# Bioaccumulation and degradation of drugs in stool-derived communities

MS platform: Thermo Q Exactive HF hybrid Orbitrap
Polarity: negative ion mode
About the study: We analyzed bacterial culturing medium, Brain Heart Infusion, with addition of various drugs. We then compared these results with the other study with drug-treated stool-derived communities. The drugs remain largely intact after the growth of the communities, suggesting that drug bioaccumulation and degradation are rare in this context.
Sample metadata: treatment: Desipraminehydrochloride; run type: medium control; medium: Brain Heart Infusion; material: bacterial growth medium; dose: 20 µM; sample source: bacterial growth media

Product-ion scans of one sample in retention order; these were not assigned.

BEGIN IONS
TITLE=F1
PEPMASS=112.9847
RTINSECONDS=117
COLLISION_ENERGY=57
112.9846 4
68.9948 100
END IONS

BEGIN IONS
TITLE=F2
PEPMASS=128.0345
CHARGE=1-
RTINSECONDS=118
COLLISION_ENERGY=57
128.0344 100
123.2884 7
52.2136 7
50.1542 6
END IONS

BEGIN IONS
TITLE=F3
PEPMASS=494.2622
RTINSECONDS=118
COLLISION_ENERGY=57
494.2626 100
314.1166 34
203.5324 28
154.7391 31
130.5137 31
118.4702 39
116.0711 38
107.8413 27
75.5925 30
57.3327 26
52.6523 24
END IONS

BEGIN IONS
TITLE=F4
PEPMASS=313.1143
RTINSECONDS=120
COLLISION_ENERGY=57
208.8346 31
199.7933 31
133.0497 100
104.8742 32
82.9436 30
78.9309 30
END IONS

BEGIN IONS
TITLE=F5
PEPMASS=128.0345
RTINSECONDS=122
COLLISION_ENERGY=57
128.0343 100
125.6554 9
109.6407 8
82.3979 8
62.5387 7
54.9626 8
END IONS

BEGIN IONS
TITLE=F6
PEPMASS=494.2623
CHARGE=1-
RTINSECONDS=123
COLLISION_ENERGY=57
494.2615 100
486.3490 38
250.0108 32
219.7536 37
212.7726 36
197.0956 32
181.0036 33
END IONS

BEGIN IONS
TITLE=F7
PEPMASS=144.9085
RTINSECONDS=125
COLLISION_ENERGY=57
134.9602 8
84.0140 8
80.9645 100
79.9563 11
END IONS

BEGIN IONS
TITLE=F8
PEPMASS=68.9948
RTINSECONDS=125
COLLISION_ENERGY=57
68.9948 100
53.7536 6
END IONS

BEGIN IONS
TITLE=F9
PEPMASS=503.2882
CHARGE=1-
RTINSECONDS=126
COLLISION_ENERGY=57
503.2867 100
411.1439 12
373.0080 14
227.1398 14
183.1496 22
144.8316 11
130.0862 12
END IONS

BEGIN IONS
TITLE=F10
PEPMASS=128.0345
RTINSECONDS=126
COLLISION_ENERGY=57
128.0344 100
92.4826 10
END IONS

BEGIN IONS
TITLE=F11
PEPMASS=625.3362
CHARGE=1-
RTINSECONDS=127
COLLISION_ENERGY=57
625.3329 100
261.3036 24
195.1637 24
62.0237 21
END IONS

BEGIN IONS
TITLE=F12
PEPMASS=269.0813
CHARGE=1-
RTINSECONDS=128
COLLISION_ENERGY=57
198.7059 84
191.7916 80
152.4500 80
135.1035 75
135.0307 100
59.2678 75
END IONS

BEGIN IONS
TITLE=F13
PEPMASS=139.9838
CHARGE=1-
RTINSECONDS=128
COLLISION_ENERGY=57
139.9839 59
95.9336 100
76.0212 6
64.0501 5
60.0217 4
51.9992 4
END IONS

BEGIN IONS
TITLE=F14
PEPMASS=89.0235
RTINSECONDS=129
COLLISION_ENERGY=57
89.0235 100
END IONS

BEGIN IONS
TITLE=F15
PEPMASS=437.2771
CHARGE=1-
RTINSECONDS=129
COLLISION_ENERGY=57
437.2756 100
166.9490 34
114.0550 37
78.7840 34
62.4279 28
END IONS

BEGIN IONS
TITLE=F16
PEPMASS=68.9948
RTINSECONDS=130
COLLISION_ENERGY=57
68.9948 100
56.5934 6
51.9486 6
END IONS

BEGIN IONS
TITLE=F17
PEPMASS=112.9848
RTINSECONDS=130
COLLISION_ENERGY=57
68.9949 100
END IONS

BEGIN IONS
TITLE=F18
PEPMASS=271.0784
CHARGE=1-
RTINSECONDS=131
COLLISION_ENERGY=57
194.4397 96
145.0996 100
135.5804 89
134.7958 95
118.7450 77
112.5195 93
102.1400 97
87.3596 83
76.7255 89
76.0443 95
52.4215 94
END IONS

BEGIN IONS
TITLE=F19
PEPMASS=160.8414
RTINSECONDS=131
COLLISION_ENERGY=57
160.8842 1
160.8415 100
160.8082 2
END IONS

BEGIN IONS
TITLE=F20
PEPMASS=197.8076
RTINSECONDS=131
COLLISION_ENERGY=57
197.8077 85
162.8386 100
160.8415 39
END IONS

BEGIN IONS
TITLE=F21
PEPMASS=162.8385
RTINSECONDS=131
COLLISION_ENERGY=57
162.8752 2
162.8386 100
162.7936 1
END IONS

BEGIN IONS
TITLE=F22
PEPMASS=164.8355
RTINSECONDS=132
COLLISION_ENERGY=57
164.8356 100
102.0041 1
END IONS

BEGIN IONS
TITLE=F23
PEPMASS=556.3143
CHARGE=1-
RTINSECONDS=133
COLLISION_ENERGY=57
556.3124 100
444.0392 10
331.8486 11
188.8757 12
177.8343 10
121.9426 10
113.0714 11
58.9452 11
END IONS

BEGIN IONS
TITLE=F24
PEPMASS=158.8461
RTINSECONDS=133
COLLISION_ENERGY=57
158.8461 100
102.1861 2
99.0116 1
69.3697 2
END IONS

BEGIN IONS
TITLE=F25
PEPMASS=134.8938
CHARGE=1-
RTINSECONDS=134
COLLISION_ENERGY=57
134.8940 100
99.9249 22
END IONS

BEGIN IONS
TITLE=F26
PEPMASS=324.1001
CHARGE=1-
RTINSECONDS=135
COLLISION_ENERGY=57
315.5767 51
288.1239 100
212.7347 44
194.8593 45
163.7300 50
85.3127 48
59.9166 44
57.2583 38
55.7453 35
55.6375 37
END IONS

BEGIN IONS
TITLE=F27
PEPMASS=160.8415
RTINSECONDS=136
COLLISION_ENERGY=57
160.8416 100
51.9302 1
END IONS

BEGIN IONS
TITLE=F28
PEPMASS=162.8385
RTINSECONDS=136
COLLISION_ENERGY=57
162.8385 100
51.0387 1
END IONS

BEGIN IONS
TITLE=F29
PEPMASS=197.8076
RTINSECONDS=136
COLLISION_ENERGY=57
197.8076 82
162.8385 100
160.8414 37
END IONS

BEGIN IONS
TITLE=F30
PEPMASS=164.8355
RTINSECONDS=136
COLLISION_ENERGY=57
164.8356 100
125.9547 1
END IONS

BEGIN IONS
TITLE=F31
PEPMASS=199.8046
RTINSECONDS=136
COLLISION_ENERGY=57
199.8048 100
164.8356 86
162.8386 90
END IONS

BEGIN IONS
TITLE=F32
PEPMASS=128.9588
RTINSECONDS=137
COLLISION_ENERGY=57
120.7312 100
88.1752 85
61.3986 80
END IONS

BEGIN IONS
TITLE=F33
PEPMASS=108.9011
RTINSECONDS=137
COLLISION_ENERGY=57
65.7740 96
50.2263 100
END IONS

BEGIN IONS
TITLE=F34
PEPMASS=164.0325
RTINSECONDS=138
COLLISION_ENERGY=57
147.0445 100
72.0082 35
END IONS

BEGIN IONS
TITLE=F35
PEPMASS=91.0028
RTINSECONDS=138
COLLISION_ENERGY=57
89.3553 90
70.5476 95
65.3303 100
END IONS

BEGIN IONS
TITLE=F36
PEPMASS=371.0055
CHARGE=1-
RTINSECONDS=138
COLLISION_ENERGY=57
287.0455 25
241.0380 84
203.0817 100
118.9304 21
116.0498 38
74.0235 16
END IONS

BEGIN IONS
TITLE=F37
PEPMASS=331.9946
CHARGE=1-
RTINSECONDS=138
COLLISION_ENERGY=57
318.1855 10
312.1258 9
248.0327 15
164.0708 100
147.0446 28
141.9409 9
72.0081 12
END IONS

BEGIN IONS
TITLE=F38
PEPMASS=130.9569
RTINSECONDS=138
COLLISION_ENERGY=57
90.1367 90
77.3885 74
70.6536 100
55.2086 84
END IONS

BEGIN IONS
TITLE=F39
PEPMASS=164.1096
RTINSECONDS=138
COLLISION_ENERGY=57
147.0444 100
91.0544 4
72.0082 32
END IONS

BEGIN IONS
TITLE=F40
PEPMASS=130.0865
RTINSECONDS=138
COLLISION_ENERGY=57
130.0865 100
88.0394 2
END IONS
